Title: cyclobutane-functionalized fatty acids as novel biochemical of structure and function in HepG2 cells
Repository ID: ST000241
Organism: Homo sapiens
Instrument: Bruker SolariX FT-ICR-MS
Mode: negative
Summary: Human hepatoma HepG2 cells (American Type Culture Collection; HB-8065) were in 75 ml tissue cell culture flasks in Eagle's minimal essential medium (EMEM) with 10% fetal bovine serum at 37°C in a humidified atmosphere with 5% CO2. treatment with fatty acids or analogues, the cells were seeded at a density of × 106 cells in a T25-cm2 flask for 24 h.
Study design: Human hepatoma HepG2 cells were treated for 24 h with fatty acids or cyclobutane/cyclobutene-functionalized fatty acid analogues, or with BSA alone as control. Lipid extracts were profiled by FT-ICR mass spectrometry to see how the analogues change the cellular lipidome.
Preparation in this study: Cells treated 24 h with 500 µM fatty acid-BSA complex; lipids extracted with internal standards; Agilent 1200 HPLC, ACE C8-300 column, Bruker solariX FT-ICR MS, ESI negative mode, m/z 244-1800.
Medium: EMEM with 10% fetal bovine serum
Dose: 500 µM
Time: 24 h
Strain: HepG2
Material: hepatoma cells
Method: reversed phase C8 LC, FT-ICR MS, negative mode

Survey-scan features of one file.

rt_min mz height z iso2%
47.48 742.523 9.3e4 - -
47.51 898.554 1.4e5 - -
47.59 847.560 1.1e5 - -
47.60 858.601 9.9e4 - -
47.63 807.575 1.3e5 - -
47.66 830.550 1.0e5 - -
47.81 898.555 1.1e5 - -
47.89 459.196 8.8e4 - -
47.92 1425.915 1.1e5 - -
47.95 742.523 1.2e5 - -
47.96 858.657 1.0e5 - -
47.98 833.578 7.3e4 - -
47.99 981.100 1.2e5 - -
47.99 858.600 1.0e5 - -
48.10 1400.910 1.3e5 - -
48.13 459.196 7.6e4 - -
48.19 778.533 7.7e4 - -
48.20 742.522 1.0e5 - -
48.35 830.550 1.3e5 - -
48.35 899.558 1.1e5 - -
48.45 878.567 1.0e5 - -
48.47 830.592 1.1e5 - -
48.50 742.522 8.0e4 - -
48.54 768.537 8.8e4 - -
48.59 858.601 1.2e5 - -
48.65 1426.917 1.3e5 - -
48.68 858.657 1.2e5 - -
48.69 1399.906 1.2e5 - -
48.71 747.549 6.8e4 - -
48.74 794.552 9.0e4 - -
48.75 459.197 8.8e4 - -
48.78 981.099 1.1e5 - -
48.78 742.524 7.1e4 - -
48.83 924.569 8.4e4 - -
48.86 768.537 9.6e4 - -
48.89 1427.926 9.3e4 - -
48.92 742.523 1.1e5 - -
48.93 855.572 9.3e4 - -
49.01 830.592 1.1e5 - -
49.01 651.598 7.9e4 - -
